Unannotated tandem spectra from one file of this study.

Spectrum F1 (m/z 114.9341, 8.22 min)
113.9262 | 100
114.9341 | 79

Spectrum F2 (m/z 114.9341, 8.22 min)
97.9314 | 18
99.9259 | 7
114.9342 | 100

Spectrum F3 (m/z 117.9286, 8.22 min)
100.9260 | 18
101.9240 | 4
117.9287 | 100

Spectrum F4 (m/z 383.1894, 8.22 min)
99.9259 | 21
115.9208 | 13
116.9287 | 34
383.1899 | 100

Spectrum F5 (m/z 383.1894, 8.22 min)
99.9259 | 17
115.9208 | 11
116.9286 | 27
383.1898 | 100

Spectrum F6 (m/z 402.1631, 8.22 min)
99.9258 | 16
112.9856 | 9
115.9207 | 82
116.9285 | 63
134.8946 | 29
136.8916 | 9
144.9233 | 16
146.9658 | 11
383.1893 | 100
384.1917 | 31

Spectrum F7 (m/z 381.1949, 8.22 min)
97.9313 | 16
99.9258 | 4
113.9263 | 10
114.9341 | 26
115.9207 | 2
116.9285 | 6
369.1971 | 1
381.1963 | 100

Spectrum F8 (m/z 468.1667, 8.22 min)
115.9207 | 85
116.9210 | 9
116.9285 | 66
117.9286 | 8
134.8946 | 32
136.8916 | 10
325.1841 | 7
383.1894 | 100
384.1917 | 32
468.1667 | 7

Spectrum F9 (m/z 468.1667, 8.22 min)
99.9259 | 18
115.9209 | 12
116.9287 | 30
371.1894 | 2
383.1900 | 100
468.1672 | 44

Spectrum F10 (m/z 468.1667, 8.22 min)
99.9258 | 18
115.9207 | 10
116.9286 | 28
383.1895 | 100
468.1669 | 47

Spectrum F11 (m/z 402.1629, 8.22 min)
99.9256 | 16
115.9205 | 4
116.9283 | 4
118.8994 | 12
129.9754 | 5
134.8943 | 3
135.9021 | 7
366.1863 | 8
402.1628 | 100

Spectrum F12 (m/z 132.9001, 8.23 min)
115.9208 | 100
132.9003 | 51

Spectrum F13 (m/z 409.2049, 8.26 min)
99.9256 | 17
115.9205 | 10
116.9283 | 23
304.9829 | 5
409.2052 | 100

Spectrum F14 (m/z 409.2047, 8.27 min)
407.2101 | 6
409.2045 | 100

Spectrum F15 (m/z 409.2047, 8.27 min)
99.9258 | 19
115.9207 | 11
116.9285 | 28
304.9828 | 3
409.2050 | 100

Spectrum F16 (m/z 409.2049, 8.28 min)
99.9258 | 18
115.9208 | 10
116.9287 | 26
304.9829 | 4
409.2053 | 100

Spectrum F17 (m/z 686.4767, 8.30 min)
686.4770 | 100

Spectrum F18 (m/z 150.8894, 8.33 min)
115.9206 | 3
118.8997 | 100
150.8895 | 38

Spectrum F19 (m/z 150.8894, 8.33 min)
115.9204 | 3
118.8995 | 100
150.8892 | 38

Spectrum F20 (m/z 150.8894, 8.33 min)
115.9206 | 3
118.8997 | 100
150.8896 | 38

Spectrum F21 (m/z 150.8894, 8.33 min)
118.8998 | 100
150.8897 | 39

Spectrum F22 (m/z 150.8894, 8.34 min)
115.9207 | 3
118.8997 | 100
150.8896 | 39

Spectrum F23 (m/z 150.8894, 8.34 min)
118.8997 | 100
150.8897 | 37

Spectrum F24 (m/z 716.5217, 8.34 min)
716.5214 | 100

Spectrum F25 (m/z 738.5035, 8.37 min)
738.5035 | 100

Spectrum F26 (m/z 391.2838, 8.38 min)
391.2838 | 100

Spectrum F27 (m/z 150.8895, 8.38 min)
150.8894 | 100

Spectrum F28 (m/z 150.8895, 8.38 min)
115.9206 | 3
118.8995 | 100
150.8893 | 40

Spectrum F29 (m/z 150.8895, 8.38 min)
115.9208 | 3
118.8998 | 100
150.8897 | 38

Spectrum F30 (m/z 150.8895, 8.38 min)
118.8997 | 100
150.8896 | 40

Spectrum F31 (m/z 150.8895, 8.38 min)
118.8998 | 100
150.8896 | 36

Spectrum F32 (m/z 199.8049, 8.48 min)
193.8155 | 5
195.8109 | 86
197.8080 | 100
199.8050 | 49

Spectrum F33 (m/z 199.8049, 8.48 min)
61.9879 | 5
114.9341 | 3
115.9207 | 21
162.8394 | 46
164.8363 | 41
199.8053 | 100

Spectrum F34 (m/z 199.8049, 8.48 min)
99.9258 | 6
114.9342 | 10
115.9209 | 100
162.8393 | 31
164.8362 | 28
182.9266 | 6
199.8052 | 59

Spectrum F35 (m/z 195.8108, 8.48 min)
103.9203 | 3
158.8467 | 2
160.8423 | 91
195.8113 | 100

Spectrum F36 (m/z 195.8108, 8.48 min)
103.9204 | 7
160.8422 | 91
195.8112 | 100

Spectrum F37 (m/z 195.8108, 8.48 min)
160.8422 | 96
195.8111 | 100

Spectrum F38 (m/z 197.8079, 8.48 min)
61.9880 | 19
103.9765 | 9
112.9855 | 5
151.9133 | 1
153.8999 | 1
160.8420 | 24
162.8391 | 63
197.8079 | 100

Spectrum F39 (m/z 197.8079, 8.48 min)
61.9879 | 7
103.9766 | 6
112.9856 | 3
160.8422 | 25
162.8392 | 64
197.8082 | 100

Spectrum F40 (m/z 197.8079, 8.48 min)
61.9879 | 40
103.9767 | 30
112.9858 | 18
160.8423 | 24
162.8393 | 61
197.8082 | 100

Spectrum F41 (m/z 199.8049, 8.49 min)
61.9879 | 5
114.9342 | 3
115.9208 | 22
162.8393 | 43
164.8363 | 40
199.8053 | 100

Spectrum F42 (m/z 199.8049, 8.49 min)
114.9342 | 10
115.9208 | 100
162.8392 | 36
164.8362 | 34
182.9264 | 6
199.8052 | 79

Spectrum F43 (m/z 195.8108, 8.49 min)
103.9202 | 3
158.8462 | 2
160.8419 | 87
195.8109 | 100

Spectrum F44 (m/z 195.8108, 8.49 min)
103.9203 | 6
160.8422 | 97
195.8111 | 100

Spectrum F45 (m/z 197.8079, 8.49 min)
61.9879 | 17
103.9766 | 8
112.9856 | 5
151.9136 | 2
160.8423 | 26
162.8393 | 67
197.8082 | 100

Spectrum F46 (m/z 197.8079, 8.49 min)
61.9879 | 7
103.9765 | 6
112.9856 | 4
160.8423 | 27
162.8393 | 69
197.8082 | 100

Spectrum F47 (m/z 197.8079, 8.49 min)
61.9879 | 31
103.9766 | 23
112.9857 | 13
129.9758 | 9
160.8423 | 25
162.8393 | 70
197.8082 | 100

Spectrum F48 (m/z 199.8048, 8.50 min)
61.9879 | 6
114.9339 | 3
115.9205 | 22
162.8388 | 48
164.8358 | 44
199.8048 | 100

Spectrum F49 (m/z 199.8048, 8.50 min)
114.9340 | 10
115.9207 | 100
162.8391 | 38
164.8361 | 34
182.9264 | 6
199.8052 | 91

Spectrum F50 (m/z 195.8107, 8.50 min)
103.9202 | 3
158.8466 | 2
160.8421 | 91
195.8111 | 100

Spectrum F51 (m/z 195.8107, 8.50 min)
103.9202 | 6
160.8423 | 93
195.8112 | 100

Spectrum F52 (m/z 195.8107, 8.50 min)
160.8421 | 100
195.8110 | 100

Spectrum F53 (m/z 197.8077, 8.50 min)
61.9879 | 6
103.9764 | 5
112.9855 | 3
160.8419 | 23
162.8389 | 61
197.8078 | 100

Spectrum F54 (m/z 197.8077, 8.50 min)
61.9879 | 23
103.9766 | 14
112.9856 | 8
160.8422 | 22
162.8392 | 58
197.8081 | 100

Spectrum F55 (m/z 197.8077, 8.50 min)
61.9880 | 19
103.9766 | 16
112.9856 | 10
160.8421 | 24
162.8391 | 63
197.8080 | 100

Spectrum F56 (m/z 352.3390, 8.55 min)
59.0313 | 16
61.0105 | 11
73.0468 | 18
75.0260 | 26
77.0417 | 22
91.0573 | 31
93.0366 | 46
105.0729 | 13
329.3229 | 100
352.3388 | 73

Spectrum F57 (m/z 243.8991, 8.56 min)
240.9022 | 2
241.8989 | 2
243.8992 | 100

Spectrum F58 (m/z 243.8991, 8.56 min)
61.9880 | 100
197.9066 | 49
243.8995 | 74

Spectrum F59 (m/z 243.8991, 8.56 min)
61.9879 | 100
197.9065 | 49
243.8993 | 83

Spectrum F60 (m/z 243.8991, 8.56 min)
61.9879 | 100
197.9066 | 48
243.8995 | 80

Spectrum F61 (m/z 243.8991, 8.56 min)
61.9879 | 100
197.9065 | 49
243.8993 | 77

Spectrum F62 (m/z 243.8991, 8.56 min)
61.9880 | 100
197.9064 | 40
243.8993 | 75

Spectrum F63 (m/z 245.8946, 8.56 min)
61.9879 | 100
116.9285 | 2
199.9019 | 45
245.8949 | 78

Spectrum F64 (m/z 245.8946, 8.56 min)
61.9880 | 100
116.9285 | 4
199.9017 | 46
245.8947 | 73

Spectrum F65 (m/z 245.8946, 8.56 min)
61.9879 | 100
116.9286 | 3
199.9020 | 44
245.8949 | 71

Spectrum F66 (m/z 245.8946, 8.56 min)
61.9880 | 100
99.9258 | 6
116.9285 | 14
199.9016 | 43
245.8945 | 77

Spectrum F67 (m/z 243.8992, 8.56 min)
61.9879 | 100
197.9066 | 50
243.8995 | 85

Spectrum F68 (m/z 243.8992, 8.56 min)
61.9879 | 100
197.9066 | 49
243.8994 | 74

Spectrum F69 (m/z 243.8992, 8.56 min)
61.9880 | 100
197.9064 | 47
243.8993 | 73

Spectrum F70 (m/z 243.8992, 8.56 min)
61.9880 | 100
197.9065 | 51
243.8994 | 85

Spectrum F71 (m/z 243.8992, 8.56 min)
61.9879 | 100
197.9066 | 45
243.8995 | 79

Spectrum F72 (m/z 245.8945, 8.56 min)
61.9880 | 100
116.9285 | 3
199.9017 | 48
245.8947 | 83

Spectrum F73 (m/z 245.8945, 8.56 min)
61.9879 | 100
116.9285 | 4
199.9018 | 43
245.8949 | 70

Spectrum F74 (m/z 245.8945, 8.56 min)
61.9879 | 100
99.9257 | 2
116.9285 | 6
199.9019 | 45
245.8949 | 70

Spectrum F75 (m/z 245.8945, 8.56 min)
61.9879 | 100
99.9257 | 8
116.9285 | 18
199.9019 | 41
245.8947 | 66

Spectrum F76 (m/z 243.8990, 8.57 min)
61.9879 | 100
197.9064 | 49
243.8993 | 74

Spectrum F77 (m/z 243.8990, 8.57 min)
61.9879 | 100
197.9065 | 48
243.8993 | 81

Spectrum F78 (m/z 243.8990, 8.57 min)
61.9879 | 100
197.9065 | 49
243.8993 | 80

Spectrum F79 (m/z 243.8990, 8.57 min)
61.9879 | 100
197.9065 | 46
243.8993 | 74

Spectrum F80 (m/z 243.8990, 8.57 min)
61.9879 | 100
197.9065 | 42
243.8993 | 70

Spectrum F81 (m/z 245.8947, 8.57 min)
61.9879 | 100
116.9285 | 2
199.9020 | 46
245.8950 | 74

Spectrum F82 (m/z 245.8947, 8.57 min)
61.9879 | 100
116.9285 | 3
199.9020 | 43
245.8950 | 76

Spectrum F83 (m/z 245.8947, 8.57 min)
61.9879 | 100
116.9287 | 5
199.9020 | 43
245.8950 | 74

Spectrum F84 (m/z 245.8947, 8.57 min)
61.9880 | 100
99.9259 | 7
116.9285 | 17
199.9016 | 40
245.8946 | 72

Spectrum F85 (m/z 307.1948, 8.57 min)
307.1948 | 100

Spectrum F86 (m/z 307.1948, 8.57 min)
96.9601 | 13
206.9889 | 2
242.9866 | 5
266.9868 | 4
286.9878 | 3
307.1952 | 100

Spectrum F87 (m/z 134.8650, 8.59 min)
132.8678 | 100
134.8652 | 75

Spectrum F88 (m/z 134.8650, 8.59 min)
99.9255 | 14
134.8657 | 100

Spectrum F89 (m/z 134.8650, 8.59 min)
99.9257 | 13
134.8661 | 100

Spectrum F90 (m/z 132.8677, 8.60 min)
115.9207 | 100
132.8679 | 34

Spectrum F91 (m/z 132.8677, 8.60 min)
115.9206 | 100
132.8678 | 71

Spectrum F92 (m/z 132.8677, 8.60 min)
115.9207 | 100
132.8679 | 52

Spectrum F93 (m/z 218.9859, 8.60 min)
61.9879 | 18
130.9926 | 2
133.9235 | 2
172.8837 | 14
198.9825 | 5
218.9878 | 100

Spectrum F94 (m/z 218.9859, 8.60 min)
61.9880 | 12
133.9237 | 2
134.8947 | 3
172.8835 | 11
198.9823 | 6
218.9875 | 100

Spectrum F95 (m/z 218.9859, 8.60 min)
61.9880 | 23
130.9924 | 3
133.9235 | 4
134.8946 | 3
172.8834 | 16
198.9822 | 7
218.9872 | 100

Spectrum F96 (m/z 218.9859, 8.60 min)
61.9879 | 14
99.9258 | 4
133.9235 | 8
134.8947 | 6
172.8834 | 11
198.9821 | 7
218.9873 | 100

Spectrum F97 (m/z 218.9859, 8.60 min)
61.9880 | 5
198.9820 | 6
218.9873 | 100

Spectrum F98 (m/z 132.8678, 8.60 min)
115.9209 | 100
132.8681 | 37

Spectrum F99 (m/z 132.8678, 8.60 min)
115.9208 | 100
132.8680 | 76

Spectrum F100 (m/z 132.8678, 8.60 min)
115.9209 | 100
132.8681 | 49
